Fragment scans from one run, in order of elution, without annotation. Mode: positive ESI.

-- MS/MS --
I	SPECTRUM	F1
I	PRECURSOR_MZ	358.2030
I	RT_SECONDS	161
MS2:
165.072  4 / 211.074  5 / 254.092  3 / 255.099  3 / 264.114  3 / 265.085  3
269.116  4 / 280.109  4 / 285.109  10 / 296.101  5 / 311.130  6 / 341.211  7
356.187  55 / 358.201  100

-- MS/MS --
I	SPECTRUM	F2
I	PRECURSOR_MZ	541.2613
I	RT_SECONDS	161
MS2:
84.083  10 / 138.091  23 / 332.221  12 / 380.258  7 / 390.062  11 / 403.098  28
415.297  18 / 461.302  44 / 462.305  21 / 463.297  7 / 538.229  10 / 539.203  21
539.266  16 / 541.266  100

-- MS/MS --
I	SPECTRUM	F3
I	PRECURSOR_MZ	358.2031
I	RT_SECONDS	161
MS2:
195.077  1 / 196.090  1 / 227.102  1 / 238.097  3 / 241.092  1 / 249.087  2
254.092  2 / 255.100  2 / 264.111  2 / 269.117  4 / 280.113  2 / 341.205  2
356.185  22 / 358.201  100

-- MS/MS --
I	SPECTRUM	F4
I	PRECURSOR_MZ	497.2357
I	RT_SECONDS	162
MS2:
89.061  2 / 164.046  1 / 238.090  1 / 249.118  2 / 261.138  1 / 305.105  1
435.191  1 / 478.155  1 / 483.171  1 / 493.670  1 / 494.189  2 / 494.253  1
495.242  36 / 497.237  100

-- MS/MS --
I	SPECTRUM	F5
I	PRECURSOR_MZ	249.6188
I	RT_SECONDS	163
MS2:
145.017  16 / 161.064  40 / 163.027  24 / 174.072  15 / 181.037  19 / 183.080  22
189.043  23 / 196.084  13 / 205.089  41 / 207.054  47 / 218.100  16 / 227.104  100
228.107  15 / 233.069  28

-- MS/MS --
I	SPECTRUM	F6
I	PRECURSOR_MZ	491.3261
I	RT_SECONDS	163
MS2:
89.060  51 / 103.038  5 / 133.085  61 / 177.111  39 / 221.135  15 / 249.118  9
265.163  5 / 297.079  6 / 455.247  6 / 459.280  100 / 460.278  19 / 473.257  9
489.215  5 / 491.324  83

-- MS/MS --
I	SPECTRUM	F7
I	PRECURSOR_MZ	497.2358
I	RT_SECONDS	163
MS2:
133.091  1 / 155.090  1 / 212.110  1 / 219.079  1 / 220.110  1 / 248.105  1
249.117  2 / 342.143  1 / 361.124  1 / 437.235  4 / 438.239  1 / 494.201  1
495.241  44 / 497.236  100

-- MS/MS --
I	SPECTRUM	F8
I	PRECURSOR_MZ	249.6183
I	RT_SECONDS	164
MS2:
145.019  13 / 152.061  8 / 161.065  28 / 163.027  18 / 174.072  12 / 183.075  28
189.042  12 / 196.086  12 / 205.091  59 / 207.054  42 / 225.065  13 / 227.104  100
233.069  22 / 234.074  9

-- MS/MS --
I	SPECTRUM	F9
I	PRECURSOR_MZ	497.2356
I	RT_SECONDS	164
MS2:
437.235  13 / 438.240  2 / 495.241  100 / 497.239  13

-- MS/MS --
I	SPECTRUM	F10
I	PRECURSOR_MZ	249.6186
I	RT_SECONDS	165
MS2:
126.043  8 / 139.052  13 / 145.018  14 / 161.067  17 / 163.027  19 / 174.073  12
181.037  9 / 183.076  23 / 189.043  11 / 196.086  8 / 205.090  34 / 207.055  38
227.104  100 / 233.068  22

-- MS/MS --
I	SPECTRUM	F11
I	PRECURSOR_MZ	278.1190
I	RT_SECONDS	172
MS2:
89.061  14 / 155.049  20 / 159.027  13 / 161.066  30 / 168.053  15 / 174.074  23
183.077  30 / 217.080  19 / 218.078  17 / 225.087  15 / 233.077  14 / 251.079  25
260.099  17 / 278.119  100

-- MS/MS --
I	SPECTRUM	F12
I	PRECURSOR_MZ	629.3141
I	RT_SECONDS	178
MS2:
87.043  1 / 116.069  1 / 257.078  1 / 297.084  1 / 313.135  1 / 315.159  1
315.658  1 / 380.154  1 / 393.215  1 / 534.176  1 / 615.251  1 / 626.253  1
627.320  34 / 629.314  100

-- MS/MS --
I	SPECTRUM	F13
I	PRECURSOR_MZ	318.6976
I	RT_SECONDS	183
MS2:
80.055  20 / 87.045  5 / 89.060  100 / 90.063  5 / 102.068  24 / 111.072  5
124.081  22 / 133.085  93 / 142.091  4 / 146.094  10 / 155.099  27 / 177.112  42
199.125  7 / 221.138  10

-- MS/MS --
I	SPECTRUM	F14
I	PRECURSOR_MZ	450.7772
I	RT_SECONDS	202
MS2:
80.055  7 / 87.045  9 / 89.060  84 / 102.068  15 / 124.080  14 / 133.085  100
134.090  5 / 146.095  11 / 155.099  21 / 168.108  5 / 177.112  58 / 199.125  20
221.139  18 / 243.151  6

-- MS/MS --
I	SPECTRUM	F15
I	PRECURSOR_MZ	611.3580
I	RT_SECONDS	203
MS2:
87.045  17 / 89.060  81 / 131.068  16 / 133.085  100 / 177.112  36 / 195.122  22
327.198  23 / 331.174  18 / 343.166  37 / 344.171  45 / 375.207  15 / 608.314  35
608.390  15 / 609.337  56

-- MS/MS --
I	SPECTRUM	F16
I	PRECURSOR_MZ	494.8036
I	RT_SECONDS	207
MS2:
80.053  8 / 87.043  9 / 89.060  74 / 90.063  7 / 102.067  12 / 124.081  18
133.085  100 / 155.100  36 / 175.094  6 / 177.111  71 / 178.117  7 / 199.124  24
221.139  31 / 243.152  8

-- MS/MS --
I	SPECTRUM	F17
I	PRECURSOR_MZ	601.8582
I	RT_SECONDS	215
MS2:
89.060  54 / 133.085  60 / 177.110  35 / 210.115  10 / 232.131  13 / 254.144  10
590.868  18 / 591.367  23 / 593.347  41 / 593.845  28 / 594.346  12 / 599.384  28
599.883  21 / 601.859  100

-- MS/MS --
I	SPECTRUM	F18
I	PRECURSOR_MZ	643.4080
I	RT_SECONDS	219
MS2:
89.060  100 / 124.080  18 / 133.085  71 / 177.112  46 / 254.141  17 / 345.142  21
346.147  19 / 634.894  55 / 635.393  41 / 635.893  20 / 637.366  55 / 637.878  26
640.299  18 / 643.407  76

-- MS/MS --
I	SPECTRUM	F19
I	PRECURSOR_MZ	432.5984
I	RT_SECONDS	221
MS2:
80.055  23 / 87.045  19 / 89.058  95 / 102.067  24 / 117.092  14 / 124.079  36
133.086  100 / 146.094  25 / 155.100  50 / 177.111  68 / 199.126  25 / 221.141  15
371.101  12 / 430.176  9

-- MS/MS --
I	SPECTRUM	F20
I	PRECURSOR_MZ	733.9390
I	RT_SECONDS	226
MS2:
81.034  24 / 89.061  50 / 133.085  67 / 144.077  14 / 166.088  13 / 177.111  42
291.167  14 / 722.947  34 / 723.448  25 / 725.426  24 / 725.934  15 / 731.458  81
731.962  42 / 733.937  100

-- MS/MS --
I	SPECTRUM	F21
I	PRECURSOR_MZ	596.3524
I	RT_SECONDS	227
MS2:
211.123  8 / 225.138  4 / 271.143  5 / 285.160  17 / 343.165  59 / 344.172  100
345.175  40 / 346.178  6 / 468.248  14 / 469.256  15 / 470.262  12 / 593.332  86
594.336  39 / 596.351  7

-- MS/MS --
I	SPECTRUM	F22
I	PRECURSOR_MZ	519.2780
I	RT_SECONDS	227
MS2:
87.043  4 / 89.060  24 / 102.068  6 / 133.087  19 / 144.075  5 / 146.098  4
155.098  7 / 166.090  9 / 177.111  16 / 199.124  8 / 210.112  4 / 271.142  8
283.173  4 / 519.275  100

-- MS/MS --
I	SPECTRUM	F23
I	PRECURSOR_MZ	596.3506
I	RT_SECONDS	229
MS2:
211.123  6 / 225.139  5 / 285.160  18 / 343.165  58 / 344.171  100 / 345.176  46
346.179  7 / 468.249  15 / 469.255  13 / 470.265  21 / 471.268  5 / 593.333  88
594.336  40 / 596.350  11

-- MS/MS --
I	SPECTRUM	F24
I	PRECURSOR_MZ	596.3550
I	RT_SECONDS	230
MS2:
166.086  6 / 225.137  5 / 285.160  17 / 343.165  59 / 344.172  100 / 345.177  64
346.182  12 / 468.249  12 / 469.255  13 / 470.265  42 / 471.269  11 / 593.331  97
594.336  43 / 596.352  28

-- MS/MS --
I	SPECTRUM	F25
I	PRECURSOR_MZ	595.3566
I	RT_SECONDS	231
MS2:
225.139  5 / 285.161  7 / 343.165  69 / 344.170  100 / 345.177  44 / 346.181  7
467.239  5 / 468.246  8 / 469.254  6 / 470.265  31 / 471.267  9 / 592.321  52
593.330  57 / 595.349  59

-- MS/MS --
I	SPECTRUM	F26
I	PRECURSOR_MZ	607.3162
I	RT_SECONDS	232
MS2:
89.058  4 / 115.074  4 / 124.075  13 / 133.083  5 / 164.067  6 / 177.113  4
180.102  100 / 181.105  13 / 301.153  7 / 303.170  84 / 304.171  17 / 315.134  8
317.150  17 / 482.232  10

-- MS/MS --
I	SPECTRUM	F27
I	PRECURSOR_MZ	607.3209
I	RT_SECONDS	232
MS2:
89.060  3 / 115.075  3 / 124.075  5 / 133.085  6 / 180.101  62 / 181.104  7
301.154  4 / 303.170  65 / 304.172  17 / 315.134  3 / 317.149  10 / 482.228  7
605.306  4 / 607.328  100

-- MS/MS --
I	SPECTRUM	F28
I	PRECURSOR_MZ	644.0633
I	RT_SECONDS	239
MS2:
89.061  88 / 103.036  18 / 124.082  17 / 133.086  100 / 155.101  26 / 177.114  58
178.114  18 / 188.103  21 / 199.125  31 / 210.115  24 / 221.139  32 / 243.153  17
265.160  16 / 290.095  21

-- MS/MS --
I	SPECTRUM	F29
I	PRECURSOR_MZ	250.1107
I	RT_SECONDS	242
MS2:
95.081  2 / 119.033  2 / 134.034  2 / 135.045  2 / 165.021  4 / 182.049  73
183.051  6 / 184.052  2 / 192.078  2 / 194.048  3 / 200.100  3 / 206.156  2
228.149  2 / 250.111  100

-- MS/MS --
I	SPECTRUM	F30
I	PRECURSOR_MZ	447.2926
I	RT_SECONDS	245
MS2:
124.114  4 / 127.106  5 / 180.100  4 / 215.123  6 / 231.074  5 / 243.061  5
268.094  5 / 283.206  4 / 288.144  5 / 359.134  7 / 445.156  6 / 445.252  5
445.276  5 / 447.291  100

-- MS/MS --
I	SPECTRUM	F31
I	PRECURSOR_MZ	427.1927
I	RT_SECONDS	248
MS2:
133.102  11 / 147.117  8 / 153.120  9 / 165.122  8 / 181.123  9 / 197.154  10
313.116  13 / 351.193  9 / 353.220  9 / 391.268  18 / 409.275  18 / 425.144  10
425.206  22 / 427.191  100

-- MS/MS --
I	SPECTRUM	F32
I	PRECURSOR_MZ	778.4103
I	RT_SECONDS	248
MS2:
81.038  24 / 131.086  23 / 155.071  26 / 210.124  22 / 315.121  22 / 343.167  88
343.212  20 / 344.171  100 / 345.171  24 / 591.314  38 / 593.341  100 / 594.337  54
595.352  22 / 776.305  30

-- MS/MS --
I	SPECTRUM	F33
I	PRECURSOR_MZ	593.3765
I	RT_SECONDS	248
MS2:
89.060  29 / 133.086  52 / 168.107  27 / 199.132  27 / 271.147  31 / 299.136  29
301.153  34 / 343.163  61 / 344.170  32 / 465.223  27 / 466.234  35 / 467.243  31
590.308  46 / 591.323  100

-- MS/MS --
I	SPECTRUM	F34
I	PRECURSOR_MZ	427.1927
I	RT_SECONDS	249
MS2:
95.048  8 / 107.050  11 / 124.077  7 / 145.095  6 / 165.129  9 / 247.176  7
259.190  6 / 307.148  6 / 367.174  16 / 386.196  8 / 391.268  9 / 409.169  6
425.222  17 / 427.194  100

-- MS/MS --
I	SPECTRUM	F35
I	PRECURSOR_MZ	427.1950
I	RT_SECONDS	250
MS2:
147.118  13 / 165.089  7 / 165.126  15 / 247.104  9 / 293.188  7 / 294.105  7
295.136  8 / 341.055  7 / 367.168  20 / 415.695  7 / 425.114  11 / 425.171  12
425.233  15 / 427.194  100

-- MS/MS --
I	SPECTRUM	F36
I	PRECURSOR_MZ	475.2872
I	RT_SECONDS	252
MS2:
161.132  11 / 191.111  11 / 193.073  12 / 233.138  11 / 283.118  13 / 302.166  11
314.109  23 / 351.132  12 / 351.179  12 / 419.278  11 / 459.267  16 / 473.227  22
473.273  11 / 475.293  100

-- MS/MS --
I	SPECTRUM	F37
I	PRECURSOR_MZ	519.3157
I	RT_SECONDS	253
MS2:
124.080  8 / 133.087  10 / 144.076  7 / 146.095  9 / 148.079  8 / 177.113  17
189.059  8 / 189.130  9 / 232.131  13 / 456.190  9 / 460.185  8 / 516.279  16
517.270  8 / 519.308  100

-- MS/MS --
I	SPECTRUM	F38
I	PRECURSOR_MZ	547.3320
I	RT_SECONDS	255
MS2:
89.058  5 / 133.084  6 / 181.063  4 / 221.138  6 / 225.137  4 / 284.156  4
299.175  100 / 300.180  26 / 422.241  6 / 423.252  8 / 544.199  6 / 545.262  8
545.371  6 / 547.329  85

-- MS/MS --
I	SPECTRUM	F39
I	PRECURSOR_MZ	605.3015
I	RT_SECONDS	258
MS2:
89.061  9 / 177.111  12 / 273.162  12 / 299.138  31 / 301.154  100 / 302.158  22
303.169  13 / 452.216  21 / 462.201  9 / 480.214  58 / 481.214  33 / 587.285  31
588.301  12 / 605.294  17

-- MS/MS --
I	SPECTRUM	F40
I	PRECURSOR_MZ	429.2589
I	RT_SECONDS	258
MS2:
95.048  9 / 174.054  13 / 180.102  11 / 187.112  11 / 192.082  14 / 195.148  12
207.091  91 / 208.094  10 / 393.280  17 / 411.292  24 / 427.195  16 / 427.236  17
427.276  12 / 429.256  100

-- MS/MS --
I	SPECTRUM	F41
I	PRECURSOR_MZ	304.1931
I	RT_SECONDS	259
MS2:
86.096  13 / 123.043  20 / 166.084  14 / 175.077  11 / 182.153  13 / 215.117  20
216.118  11 / 243.147  10 / 244.154  15 / 267.170  10 / 279.159  11 / 287.136  13
302.171  11 / 304.191  100

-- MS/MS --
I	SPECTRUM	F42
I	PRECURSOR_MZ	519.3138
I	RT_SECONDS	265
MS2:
137.064  5 / 183.050  5 / 199.093  5 / 205.123  6 / 289.149  5 / 301.153  12
309.147  5 / 383.251  5 / 392.153  5 / 441.201  5 / 447.290  55 / 448.308  6
517.316  6 / 519.314  100

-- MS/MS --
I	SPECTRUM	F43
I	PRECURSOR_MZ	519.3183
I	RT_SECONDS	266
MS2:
159.085  23 / 168.110  27 / 177.109  22 / 280.142  24 / 296.128  32 / 309.260  26
357.134  23 / 441.211  26 / 447.295  100 / 448.299  51 / 516.368  24 / 517.224  38
517.321  48 / 517.362  56

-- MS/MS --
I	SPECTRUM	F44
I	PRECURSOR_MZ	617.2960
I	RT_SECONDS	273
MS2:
148.077  87 / 166.086  46 / 245.936  96 / 247.931  56 / 269.937  77 / 301.154  57
331.954  54 / 351.962  50 / 393.971  86 / 413.972  50 / 475.994  59 / 540.005  100
558.020  64 / 617.298  46

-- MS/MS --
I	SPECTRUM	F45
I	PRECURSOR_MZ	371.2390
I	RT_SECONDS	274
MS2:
121.102  8 / 137.050  7 / 159.120  8 / 177.127  19 / 237.144  7 / 278.208  6
297.214  9 / 298.999  7 / 322.707  6 / 330.209  9 / 351.224  7 / 368.998  8
369.184  13 / 371.237  100

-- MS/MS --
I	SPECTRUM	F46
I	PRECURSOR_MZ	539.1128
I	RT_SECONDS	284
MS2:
89.059  7 / 117.090  14 / 183.120  7 / 192.048  8 / 326.129  6 / 365.071  7
373.133  9 / 378.072  6 / 441.331  8 / 481.230  7 / 521.311  7 / 537.270  7
537.361  9 / 539.111  100

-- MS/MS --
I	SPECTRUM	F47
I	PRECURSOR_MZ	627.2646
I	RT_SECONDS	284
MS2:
89.061  9 / 99.046  8 / 133.083  7 / 243.942  8 / 269.940  7 / 476.227  8
487.267  8 / 542.005  14 / 568.250  8 / 576.217  7 / 623.024  17 / 624.039  100
624.230  8 / 625.242  32

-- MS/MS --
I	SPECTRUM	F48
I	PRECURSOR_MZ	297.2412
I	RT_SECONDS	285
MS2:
98.062  33 / 113.095  33 / 127.038  33 / 133.102  34 / 135.118  53 / 154.944  38
179.142  43 / 203.124  54 / 239.169  66 / 275.141  34 / 279.225  100 / 286.914  34
295.158  35 / 297.244  77

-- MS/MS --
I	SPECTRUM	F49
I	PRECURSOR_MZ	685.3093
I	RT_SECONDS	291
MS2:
89.060  16 / 112.067  11 / 117.074  15 / 131.068  10 / 233.795  17 / 243.178  12
263.162  12 / 265.154  10 / 536.269  10 / 566.365  11 / 617.918  10 / 640.272  10
683.322  14 / 685.301  100

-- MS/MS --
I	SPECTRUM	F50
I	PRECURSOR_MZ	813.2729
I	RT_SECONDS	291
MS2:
81.033  19 / 133.085  27 / 199.132  22 / 243.159  35 / 525.134  23 / 674.169  35
687.187  26 / 688.189  61 / 689.202  90 / 690.200  52 / 691.206  26 / 692.201  23
811.473  20 / 813.284  100

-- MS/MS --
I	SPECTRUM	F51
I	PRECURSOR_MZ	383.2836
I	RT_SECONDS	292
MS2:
91.056  2 / 121.099  3 / 132.088  2 / 133.099  2 / 147.116  3 / 155.073  5
161.131  3 / 171.137  100 / 172.142  11 / 177.113  2 / 187.147  3 / 205.156  2
365.251  15 / 381.190  3

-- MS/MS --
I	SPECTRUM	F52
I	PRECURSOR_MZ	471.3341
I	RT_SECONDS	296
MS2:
81.072  2 / 133.087  6 / 171.138  100 / 172.142  15 / 173.144  3 / 419.319  2
453.307  29 / 454.315  7 / 455.305  3 / 468.231  3 / 469.203  8 / 469.240  3
469.316  2 / 471.335  7

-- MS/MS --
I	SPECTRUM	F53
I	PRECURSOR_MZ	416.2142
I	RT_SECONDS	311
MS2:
83.047  2 / 85.028  2 / 107.084  4 / 119.085  100 / 120.086  14 / 129.054  2
133.063  2 / 135.080  25 / 157.101  2 / 173.125  2 / 189.127  2 / 355.263  2
414.259  2 / 416.215  5

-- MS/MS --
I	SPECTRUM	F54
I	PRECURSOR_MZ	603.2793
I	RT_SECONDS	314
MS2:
89.061  10 / 175.149  6 / 240.123  10 / 289.157  8 / 299.140  31 / 313.179  9
319.162  6 / 333.155  6 / 345.134  7 / 388.170  9 / 466.203  35 / 467.194  9
575.285  25 / 603.279  100

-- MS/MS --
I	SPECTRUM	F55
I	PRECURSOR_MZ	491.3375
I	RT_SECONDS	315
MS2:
81.074  11 / 149.096  100 / 150.102  26 / 165.093  22 / 173.129  12 / 175.148  11
189.126  16 / 235.170  10 / 427.323  23 / 444.137  12 / 445.338  12 / 455.313  24
473.328  49 / 474.325  18

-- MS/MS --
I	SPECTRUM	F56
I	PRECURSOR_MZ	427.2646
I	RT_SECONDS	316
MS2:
137.134  7 / 143.071  6 / 149.095  18 / 165.090  13 / 248.167  6 / 254.245  14
285.245  100 / 286.249  8 / 287.242  7 / 408.248  15 / 409.259  12 / 409.348  12
425.252  9 / 427.265  18

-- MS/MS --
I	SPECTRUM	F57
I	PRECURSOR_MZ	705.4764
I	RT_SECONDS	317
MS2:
121.103  8 / 133.104  9 / 135.117  9 / 161.131  14 / 175.149  10 / 209.144  6
247.170  6 / 321.255  10 / 339.264  27 / 357.279  100 / 358.279  25 / 375.287  8
415.283  7 / 703.346  6

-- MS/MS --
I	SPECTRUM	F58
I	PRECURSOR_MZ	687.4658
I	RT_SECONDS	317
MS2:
131.069  27 / 147.116  11 / 149.129  11 / 161.134  16 / 173.131  8 / 213.165  7
247.177  7 / 261.185  11 / 269.189  10 / 339.271  22 / 357.147  20 / 357.278  100
358.281  17 / 375.294  8

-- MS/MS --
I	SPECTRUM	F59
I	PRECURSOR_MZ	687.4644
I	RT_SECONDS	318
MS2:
131.074  22 / 135.118  26 / 169.106  15 / 177.113  14 / 185.154  17 / 295.171  26
297.223  15 / 357.142  33 / 357.276  100 / 358.149  19 / 358.280  32 / 375.298  22
621.415  15 / 685.338  16

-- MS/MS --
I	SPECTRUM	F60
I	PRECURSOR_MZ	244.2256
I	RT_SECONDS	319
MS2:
81.071  22 / 82.078  6 / 114.094  7 / 123.116  41 / 124.121  7 / 125.098  13
183.133  6 / 183.175  8 / 203.134  6 / 225.186  8 / 226.213  20 / 226.948  5
227.179  13 / 244.223  100

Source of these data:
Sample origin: Homo sapiens
MS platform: maXis impact HD
Preparation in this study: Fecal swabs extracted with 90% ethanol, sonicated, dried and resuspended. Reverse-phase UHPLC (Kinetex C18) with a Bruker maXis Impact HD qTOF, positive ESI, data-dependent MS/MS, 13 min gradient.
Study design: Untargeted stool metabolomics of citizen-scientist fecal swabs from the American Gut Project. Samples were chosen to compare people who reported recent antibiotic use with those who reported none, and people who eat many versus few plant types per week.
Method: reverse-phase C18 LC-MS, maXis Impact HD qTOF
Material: stool (fecal swab)
Extract: 90% ethanol-water
Title: American Gut Phase 1 - Metabolomics
